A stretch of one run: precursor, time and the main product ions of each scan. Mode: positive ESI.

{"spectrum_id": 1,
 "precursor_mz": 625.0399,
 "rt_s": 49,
 "peak_mz": [393.970,475.994,477.989,540.006,558.017,622.029,623.032],
 "h": [2,2,4,10,4,100,18]}

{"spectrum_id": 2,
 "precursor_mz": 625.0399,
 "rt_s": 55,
 "peak_mz": [393.972,475.993,477.990,540.006,558.017,622.029,623.032],
 "h": [2,2,4,10,4,100,18]}

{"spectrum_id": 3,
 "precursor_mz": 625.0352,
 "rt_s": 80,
 "peak_mz": [477.989,540.006,558.017,622.029,623.032],
 "h": [4,10,4,100,17]}

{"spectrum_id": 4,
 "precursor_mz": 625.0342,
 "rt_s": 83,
 "peak_mz": [477.990,540.006,558.016,622.029,623.031],
 "h": [4,10,4,100,18]}

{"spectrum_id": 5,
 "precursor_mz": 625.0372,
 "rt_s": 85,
 "peak_mz": [475.993,477.990,540.006,558.017,622.029,623.032],
 "h": [2,4,10,4,100,17]}

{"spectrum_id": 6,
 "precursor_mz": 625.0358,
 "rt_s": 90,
 "peak_mz": [393.971,477.989,540.005,558.017,622.029,623.032],
 "h": [2,4,10,4,100,17]}

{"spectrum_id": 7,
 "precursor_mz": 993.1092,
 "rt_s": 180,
 "peak_mz": [84.081,129.102,213.089,226.119,244.130,355.162,373.174,936.984,990.110,993.110],
 "h": [9,100,15,32,30,9,9,9,9,29]}

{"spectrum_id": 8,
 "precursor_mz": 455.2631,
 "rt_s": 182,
 "peak_mz": [84.082,110.073,202.111,455.264],
 "h": [2,2,2,100]}

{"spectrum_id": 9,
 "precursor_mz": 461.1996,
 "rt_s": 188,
 "peak_mz": [89.062,130.053,133.086,139.110,162.021,177.033,179.048,233.058,459.184,461.199],
 "h": [2,2,2,9,2,2,4,2,35,100]}

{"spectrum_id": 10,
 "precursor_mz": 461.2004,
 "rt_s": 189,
 "peak_mz": [139.111,162.021,177.031,179.048,459.182,461.199],
 "h": [7,4,3,3,24,100]}

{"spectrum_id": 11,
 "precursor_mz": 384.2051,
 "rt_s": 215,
 "peak_mz": [89.059,145.050,177.113,207.060,331.218,381.697,384.207],
 "h": [13,12,13,14,41,18,100]}

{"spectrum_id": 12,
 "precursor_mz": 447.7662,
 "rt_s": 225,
 "peak_mz": [89.062,133.085,144.079,161.066,177.112,196.087,202.109,233.065,277.095,425.222],
 "h": [100,79,36,42,45,37,53,33,35,46]}

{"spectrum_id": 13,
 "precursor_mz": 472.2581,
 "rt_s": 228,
 "peak_mz": [84.083,89.060,133.088,144.078,207.054,251.080,277.098,469.252,469.753,472.258],
 "h": [3,4,3,4,4,4,4,23,11,100]}

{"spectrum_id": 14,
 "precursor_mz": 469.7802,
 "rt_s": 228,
 "peak_mz": [89.062,102.092,133.087,177.111,202.109,321.122,385.051],
 "h": [71,38,100,45,33,29,36]}

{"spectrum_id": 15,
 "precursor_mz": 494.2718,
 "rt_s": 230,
 "peak_mz": [133.088,144.079,177.114,202.105,251.083,385.052,491.256,491.766,492.262,494.271],
 "h": [6,8,4,4,4,7,11,10,7,100]}

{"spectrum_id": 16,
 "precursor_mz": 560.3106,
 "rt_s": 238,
 "peak_mz": [133.086,144.080,557.305,558.295,560.311],
 "h": [10,7,8,5,100]}

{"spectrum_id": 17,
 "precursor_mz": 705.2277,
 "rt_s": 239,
 "peak_mz": [84.082,86.097,102.055,104.052,120.081,129.103,136.076,149.074,187.144,260.107],
 "h": [39,57,24,25,31,100,39,29,39,57]}

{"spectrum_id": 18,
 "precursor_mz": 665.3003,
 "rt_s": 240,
 "peak_mz": [84.083,129.104,156.075,602.026,622.024,623.031,663.301,665.299],
 "h": [3,5,3,3,24,7,5,100]}

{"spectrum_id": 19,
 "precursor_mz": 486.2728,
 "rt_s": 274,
 "peak_mz": [203.050,428.853,484.256,486.274],
 "h": [11,4,5,100]}

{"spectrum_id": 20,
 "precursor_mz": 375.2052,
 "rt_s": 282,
 "peak_mz": [135.067,167.057,373.191,375.204],
 "h": [6,4,23,100]}

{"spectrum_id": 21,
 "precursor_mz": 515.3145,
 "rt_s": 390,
 "peak_mz": [86.096,104.107,146.982,184.072,313.276,314.278,459.249,460.252,478.326,515.311],
 "h": [5,37,17,3,22,3,100,20,4,2]}

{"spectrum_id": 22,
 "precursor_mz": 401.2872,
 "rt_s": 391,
 "peak_mz": [115.963,184.074,210.967,337.209,341.207,401.290],
 "h": [4,10,4,5,7,100]}

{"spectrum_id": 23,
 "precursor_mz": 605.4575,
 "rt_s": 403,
 "peak_mz": [131.087,145.104,149.098,155.086,161.097,184.074,303.235,342.310,587.443,605.457],
 "h": [20,16,15,19,15,19,23,19,15,100]}

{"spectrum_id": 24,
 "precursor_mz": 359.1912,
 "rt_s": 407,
 "peak_mz": [163.073,201.046,228.065,254.081,265.076,296.241,314.249,341.179,342.187,359.191],
 "h": [8,10,7,8,8,10,7,84,10,100]}

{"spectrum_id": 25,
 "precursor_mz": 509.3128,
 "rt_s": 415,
 "peak_mz": [104.106,125.002,184.073,507.299,509.315],
 "h": [2,2,7,18,100]}

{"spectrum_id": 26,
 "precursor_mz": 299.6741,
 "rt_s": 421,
 "peak_mz": [104.107,112.990,131.001,136.931,154.940,172.954,184.074,190.963,198.967,216.978],
 "h": [45,23,24,34,20,28,100,21,29,33]}

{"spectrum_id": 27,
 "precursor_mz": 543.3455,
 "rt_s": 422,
 "peak_mz": [86.096,104.107,146.983,184.076,341.307,342.308,487.280,488.282,506.360,543.346],
 "h": [5,38,17,3,20,3,100,17,3,3]}

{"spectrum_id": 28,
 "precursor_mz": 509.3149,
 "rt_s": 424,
 "peak_mz": [104.109,155.010,184.071,367.318,463.271,507.329,509.314],
 "h": [4,4,8,5,3,50,100]}

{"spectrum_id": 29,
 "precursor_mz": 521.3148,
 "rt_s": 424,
 "peak_mz": [86.097,104.107,125.000,184.074,185.077,258.111,341.307,506.362,521.316],
 "h": [3,23,6,100,4,3,7,4,3]}

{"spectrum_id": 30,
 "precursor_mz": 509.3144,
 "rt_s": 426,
 "peak_mz": [155.012,184.073,336.328,337.330,339.291,367.323,368.320,463.267,507.327,509.316],
 "h": [3,5,3,2,2,20,4,3,23,100]}

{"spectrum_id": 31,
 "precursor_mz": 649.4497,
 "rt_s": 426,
 "peak_mz": [86.096,184.074,185.077,487.280,646.406,647.369,647.408,649.450],
 "h": [2,70,5,2,5,2,3,100]}

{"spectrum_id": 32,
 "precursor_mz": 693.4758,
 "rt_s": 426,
 "peak_mz": [184.074,185.079,341.304,511.367,549.377,693.475],
 "h": [42,4,3,3,4,100]}

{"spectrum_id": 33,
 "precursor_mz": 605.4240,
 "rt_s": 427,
 "peak_mz": [104.105,184.073,341.300,342.309,463.301,467.330,487.281,488.292,546.355,605.423],
 "h": [3,15,3,4,1,1,6,2,3,100]}

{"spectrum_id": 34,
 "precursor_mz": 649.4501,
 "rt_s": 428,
 "peak_mz": [184.034,184.074,185.075,341.303,463.316,511.360,587.299,646.397,647.407,649.449],
 "h": [4,100,5,3,3,4,4,7,4,90]}

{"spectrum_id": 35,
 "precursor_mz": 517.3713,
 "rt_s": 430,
 "peak_mz": [184.075,517.371],
 "h": [2,100]}

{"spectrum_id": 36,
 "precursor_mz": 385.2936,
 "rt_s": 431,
 "peak_mz": [131.085,184.076,340.269,368.263,369.208,385.293],
 "h": [6,5,7,7,7,100]}

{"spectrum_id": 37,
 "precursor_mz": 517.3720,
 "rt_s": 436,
 "peak_mz": [184.075,517.372],
 "h": [5,100]}

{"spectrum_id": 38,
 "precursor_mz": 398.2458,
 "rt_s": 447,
 "peak_mz": [124.999,184.075,337.204,355.203,398.246],
 "h": [2,2,6,2,100]}

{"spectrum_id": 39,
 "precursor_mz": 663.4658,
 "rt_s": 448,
 "peak_mz": [184.074,477.361,622.042,663.466],
 "h": [14,1,1,100]}

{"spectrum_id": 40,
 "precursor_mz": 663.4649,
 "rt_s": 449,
 "peak_mz": [184.074,341.308,398.244,477.361,483.375,663.465],
 "h": [16,2,1,2,1,100]}

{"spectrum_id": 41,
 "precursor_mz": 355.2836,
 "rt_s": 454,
 "peak_mz": [184.069,264.271,265.273,317.185,335.191,355.283],
 "h": [8,6,4,6,17,100]}

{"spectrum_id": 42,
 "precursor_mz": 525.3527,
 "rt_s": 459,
 "peak_mz": [133.086,140.072,184.073,341.312,525.352],
 "h": [5,6,26,24,100]}

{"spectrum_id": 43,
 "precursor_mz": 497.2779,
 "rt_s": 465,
 "peak_mz": [180.958,184.071,264.268,362.262,371.265,371.766,380.275,436.215,441.215,497.280],
 "h": [7,12,17,22,16,7,13,5,25,100]}

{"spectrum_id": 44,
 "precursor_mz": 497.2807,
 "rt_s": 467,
 "peak_mz": [184.072,264.267,322.349,362.257,371.265,371.769,380.270,441.216,442.222,497.280],
 "h": [17,12,6,13,15,10,6,25,7,100]}

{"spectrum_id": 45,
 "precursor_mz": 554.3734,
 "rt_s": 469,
 "peak_mz": [104.108,184.074,299.194,300.198,341.305,426.319,505.333,551.365,552.403,554.373],
 "h": [2,8,4,2,2,2,2,2,2,100]}

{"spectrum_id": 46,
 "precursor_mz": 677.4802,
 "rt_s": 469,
 "peak_mz": [184.074,185.077,341.303,491.373,675.426,677.482],
 "h": [32,2,2,4,2,100]}

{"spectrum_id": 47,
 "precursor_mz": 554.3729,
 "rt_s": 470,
 "peak_mz": [104.106,184.077,299.189,389.255,447.299,505.339,551.364,554.374],
 "h": [2,4,3,2,2,2,1,100]}

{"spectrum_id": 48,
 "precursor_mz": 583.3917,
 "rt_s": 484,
 "peak_mz": [184.073,331.213,337.204,389.250,519.261,558.014,581.349,583.394],
 "h": [1,1,1,1,1,2,1,100]}

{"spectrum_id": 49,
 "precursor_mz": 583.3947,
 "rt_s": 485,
 "peak_mz": [184.076,331.210,337.205,338.213,389.256,390.258,478.330,519.261,558.005,583.393],
 "h": [1,2,3,1,2,1,1,1,1,100]}

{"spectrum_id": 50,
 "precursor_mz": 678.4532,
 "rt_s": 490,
 "peak_mz": [184.073,537.418,678.455],
 "h": [28,6,100]}

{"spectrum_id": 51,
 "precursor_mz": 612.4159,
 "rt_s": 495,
 "peak_mz": [117.090,227.198,255.233,256.235,283.262,284.270,331.210,447.292,610.337,612.415],
 "h": [2,1,14,2,10,3,2,3,1,100]}

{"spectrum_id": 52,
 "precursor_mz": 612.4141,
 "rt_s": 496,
 "peak_mz": [175.138,255.232,256.236,283.263,284.267,389.255,505.341,609.350,612.415],
 "h": [1,8,3,7,2,1,1,1,100]}

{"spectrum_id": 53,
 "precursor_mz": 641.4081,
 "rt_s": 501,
 "peak_mz": [134.057,184.075,283.266,556.364,638.381,639.390,641.407],
 "h": [1,1,2,1,2,21,100]}

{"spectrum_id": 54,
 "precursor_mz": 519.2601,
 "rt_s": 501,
 "peak_mz": [362.258,371.271,516.319,516.399,517.390,519.261],
 "h": [3,4,2,10,2,100]}

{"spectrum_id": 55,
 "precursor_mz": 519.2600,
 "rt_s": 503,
 "peak_mz": [184.073,362.261,516.393,517.362,517.407,519.260],
 "h": [5,3,12,4,5,100]}

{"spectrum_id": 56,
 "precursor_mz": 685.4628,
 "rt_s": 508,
 "peak_mz": [184.073,317.211,327.224,333.203,335.216,353.232,391.248,682.453,683.448,685.462],
 "h": [4,3,2,2,3,2,3,2,4,100]}

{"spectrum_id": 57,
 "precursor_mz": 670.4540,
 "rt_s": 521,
 "peak_mz": [117.092,175.134,184.074,226.952,622.013,667.413,668.433,670.454],
 "h": [1,1,3,1,1,2,2,100]}

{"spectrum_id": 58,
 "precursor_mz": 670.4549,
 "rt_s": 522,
 "peak_mz": [99.080,117.091,175.136,184.073,186.124,447.287,621.422,667.424,668.421,670.456],
 "h": [1,1,1,2,1,1,1,2,1,100]}

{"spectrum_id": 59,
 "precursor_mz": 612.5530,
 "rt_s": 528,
 "peak_mz": [227.202,255.181,255.232,256.234,283.263,284.266,311.294,610.460,610.731,612.556],
 "h": [7,4,99,18,100,25,7,6,42,37]}

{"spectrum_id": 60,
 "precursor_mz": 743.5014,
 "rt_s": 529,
 "peak_mz": [164.009,184.073,185.077,601.519,602.521,603.528,703.464,743.502],
 "h": [3,100,6,16,5,7,3,23]}

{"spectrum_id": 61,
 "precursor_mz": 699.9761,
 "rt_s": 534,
 "peak_mz": [184.073,185.079,226.953,313.269,337.270,339.290,340.294,697.449,698.445,699.977],
 "h": [53,3,3,3,2,6,2,2,4,100]}

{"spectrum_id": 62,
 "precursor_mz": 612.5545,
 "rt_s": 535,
 "peak_mz": [227.200,255.231,256.235,283.263,284.266,311.296,329.242,330.249,610.734,612.555],
 "h": [5,100,23,96,18,7,12,2,6,32]}

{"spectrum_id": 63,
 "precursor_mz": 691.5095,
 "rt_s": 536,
 "peak_mz": [184.072,353.222,389.245,447.291,505.328,621.421,688.485,689.119,689.492,691.510],
 "h": [7,6,5,4,4,5,6,6,15,100]}

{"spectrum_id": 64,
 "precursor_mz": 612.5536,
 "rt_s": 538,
 "peak_mz": [227.200,255.231,256.237,264.267,283.262,284.266,285.272,311.296,355.072,612.554],
 "h": [6,94,17,5,100,20,2,6,2,39]}

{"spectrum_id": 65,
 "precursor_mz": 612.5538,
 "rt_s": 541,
 "peak_mz": [184.075,227.198,255.232,256.236,283.262,284.267,311.294,612.553],
 "h": [2,4,100,19,90,24,4,29]}

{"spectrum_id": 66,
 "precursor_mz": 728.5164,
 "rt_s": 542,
 "peak_mz": [146.982,184.073,523.469,524.474,545.452,546.457,668.492,669.445,670.445,728.513],
 "h": [100,88,34,16,40,21,16,45,18,63]}

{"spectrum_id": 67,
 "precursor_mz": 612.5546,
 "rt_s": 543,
 "peak_mz": [227.197,255.231,256.233,264.269,283.263,284.266,285.267,311.293,612.554],
 "h": [3,97,16,2,100,20,3,6,38]}

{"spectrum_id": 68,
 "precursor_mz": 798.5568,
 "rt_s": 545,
 "peak_mz": [146.982,184.073,185.077,599.502,613.477,621.481,655.565,737.465,745.476,796.543],
 "h": [14,100,6,4,5,13,4,5,8,8]}

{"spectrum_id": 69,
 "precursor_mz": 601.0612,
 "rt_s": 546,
 "peak_mz": [255.237,283.257,598.397,598.897,599.402,601.061],
 "h": [5,8,12,8,5,100]}

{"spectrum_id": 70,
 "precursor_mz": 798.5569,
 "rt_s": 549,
 "peak_mz": [146.981,184.073,185.076,599.498,613.476,621.483,655.563,745.476,782.568,796.534],
 "h": [13,100,5,4,5,18,6,11,4,6]}

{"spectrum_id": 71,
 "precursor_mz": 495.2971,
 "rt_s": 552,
 "peak_mz": [184.074,495.297],
 "h": [1,100]}

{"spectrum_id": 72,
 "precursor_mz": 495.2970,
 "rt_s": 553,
 "peak_mz": [90.979,158.961,495.296],
 "h": [1,1,100]}

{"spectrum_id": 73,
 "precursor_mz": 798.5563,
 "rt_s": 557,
 "peak_mz": [86.098,146.981,184.073,185.076,599.497,612.462,621.482,655.562,745.472,798.556],
 "h": [4,17,100,4,6,4,21,6,12,6]}

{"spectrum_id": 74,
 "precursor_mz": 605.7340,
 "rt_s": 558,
 "peak_mz": [184.072,602.466,603.473,605.732],
 "h": [12,9,5,100]}

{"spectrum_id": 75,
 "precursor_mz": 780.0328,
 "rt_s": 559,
 "peak_mz": [86.096,146.981,184.073,185.076,577.516,599.497,600.501,723.489,724.492],
 "h": [3,17,100,5,6,11,3,13,4]}

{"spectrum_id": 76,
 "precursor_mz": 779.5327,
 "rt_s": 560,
 "peak_mz": [86.096,146.981,184.073,185.076,577.515,599.497,600.499,723.488,724.490,779.530],
 "h": [3,21,100,5,7,11,3,12,4,2]}

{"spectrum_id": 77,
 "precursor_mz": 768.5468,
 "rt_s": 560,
 "peak_mz": [146.980,184.073,185.076,627.531,628.534,707.496,708.502,723.494,756.545,766.563],
 "h": [23,100,5,19,11,15,5,8,6,11]}

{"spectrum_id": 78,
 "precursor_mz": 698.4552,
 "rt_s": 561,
 "peak_mz": [86.097,184.072,185.079,226.944,311.297,313.267,337.270,339.288,559.495,698.455],
 "h": [2,100,4,2,2,3,12,4,3,30]}

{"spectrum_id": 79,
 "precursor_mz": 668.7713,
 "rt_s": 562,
 "peak_mz": [335.215,337.271,391.241,622.013,666.421,668.770],
 "h": [6,8,6,6,5,100]}

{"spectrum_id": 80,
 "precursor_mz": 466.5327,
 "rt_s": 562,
 "peak_mz": [465.226,466.465,466.530],
 "h": [3,5,100]}

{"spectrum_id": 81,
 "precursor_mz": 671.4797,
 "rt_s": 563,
 "peak_mz": [184.070,311.293,335.217,668.427,668.771,669.106,669.257,669.443,669.776,671.481],
 "h": [5,4,6,4,62,79,4,51,20,100]}

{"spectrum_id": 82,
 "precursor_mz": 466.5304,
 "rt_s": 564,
 "peak_mz": [242.286,466.532],
 "h": [4,100]}

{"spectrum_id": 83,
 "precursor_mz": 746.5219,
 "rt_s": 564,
 "peak_mz": [124.999,184.072,185.076,359.252,389.248,505.334,563.372,603.528,679.459,744.581],
 "h": [3,100,5,3,3,3,3,3,2,8]}

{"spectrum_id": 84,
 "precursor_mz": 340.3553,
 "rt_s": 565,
 "peak_mz": [88.075,338.343,340.356],
 "h": [15,2,100]}

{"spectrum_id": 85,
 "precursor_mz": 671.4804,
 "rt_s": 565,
 "peak_mz": [156.140,184.072,335.218,391.242,668.435,668.772,669.105,669.438,669.771,671.479],
 "h": [5,5,9,4,5,57,70,42,16,100]}

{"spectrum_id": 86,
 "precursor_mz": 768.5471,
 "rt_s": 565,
 "peak_mz": [146.981,184.073,185.074,627.531,628.533,707.490,708.496,723.485,756.549,766.566],
 "h": [25,100,6,31,14,12,8,6,9,11]}

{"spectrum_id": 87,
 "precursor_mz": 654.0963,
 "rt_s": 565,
 "peak_mz": [653.443,653.743,654.097,654.429],
 "h": [3,3,85,100]}

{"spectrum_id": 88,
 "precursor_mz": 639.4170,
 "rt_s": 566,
 "peak_mz": [255.229,281.250,283.262,309.279,639.420],
 "h": [12,4,11,4,100]}

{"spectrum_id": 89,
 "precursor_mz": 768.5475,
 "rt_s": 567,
 "peak_mz": [146.981,184.072,185.076,341.306,627.531,628.532,707.495,708.490,756.551,766.568],
 "h": [42,100,9,9,60,28,24,11,11,10]}

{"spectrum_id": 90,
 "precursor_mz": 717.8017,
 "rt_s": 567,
 "peak_mz": [146.978,184.073,540.479,575.499,577.511,715.500,717.802],
 "h": [4,37,5,7,5,11,100]}

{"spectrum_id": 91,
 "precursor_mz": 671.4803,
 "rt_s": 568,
 "peak_mz": [226.949,335.217,336.223,391.246,668.773,669.104,669.446,669.579,669.778,671.479],
 "h": [2,11,2,5,19,23,18,2,5,100]}

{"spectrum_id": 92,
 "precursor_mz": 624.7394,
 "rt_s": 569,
 "peak_mz": [393.966,475.989,477.984,540.001,558.013,622.023,623.026,624.744],
 "h": [2,2,3,11,4,100,16,3]}

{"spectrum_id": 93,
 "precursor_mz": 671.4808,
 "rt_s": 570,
 "peak_mz": [184.072,335.220,337.270,391.241,668.465,668.771,669.104,669.446,669.770,671.480],
 "h": [3,7,3,4,2,7,8,4,2,100]}

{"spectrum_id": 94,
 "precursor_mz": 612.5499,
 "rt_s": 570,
 "peak_mz": [227.198,255.230,256.233,283.261,284.265,311.291,610.070,610.406,610.737,612.553],
 "h": [7,100,19,91,23,7,47,55,35,34]}

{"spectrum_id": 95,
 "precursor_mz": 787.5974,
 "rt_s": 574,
 "peak_mz": [146.981,184.072,185.075,600.501,601.503,725.492,783.566,784.568,785.568,787.594],
 "h": [9,100,7,3,3,4,3,10,3,3]}

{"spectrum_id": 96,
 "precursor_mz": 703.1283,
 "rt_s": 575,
 "peak_mz": [184.072,185.072,226.950,313.268,339.289,701.449,701.480,701.566,703.123],
 "h": [100,7,4,2,3,2,2,2,25]}

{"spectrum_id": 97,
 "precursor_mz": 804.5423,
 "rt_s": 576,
 "peak_mz": [146.981,184.072,621.480,622.482,623.492,625.510,745.469,747.486,749.500,804.544],
 "h": [71,100,30,14,18,18,29,17,18,38]}

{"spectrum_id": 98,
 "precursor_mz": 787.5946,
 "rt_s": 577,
 "peak_mz": [146.980,184.072,185.075,600.499,601.500,649.509,725.495,783.564,784.568,785.574],
 "h": [9,100,6,3,3,3,3,2,8,3]}

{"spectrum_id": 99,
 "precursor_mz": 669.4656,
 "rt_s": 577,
 "peak_mz": [226.944,311.293,333.201,334.207,335.217,389.222,447.290,644.419,666.497,669.461],
 "h": [5,4,10,4,4,6,4,4,5,100]}

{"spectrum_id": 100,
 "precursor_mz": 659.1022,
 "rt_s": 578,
 "peak_mz": [657.465,659.098],
 "h": [3,100]}

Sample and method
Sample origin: Mus musculus
Mass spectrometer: impact
Study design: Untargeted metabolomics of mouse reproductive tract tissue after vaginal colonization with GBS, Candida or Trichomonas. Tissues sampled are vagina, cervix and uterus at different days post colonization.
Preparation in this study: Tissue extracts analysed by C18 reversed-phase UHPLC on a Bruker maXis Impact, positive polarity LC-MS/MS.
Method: C18 RP-UHPLC positive maXis Impact
Material: uterus
Treatment: Trichomonas colonization
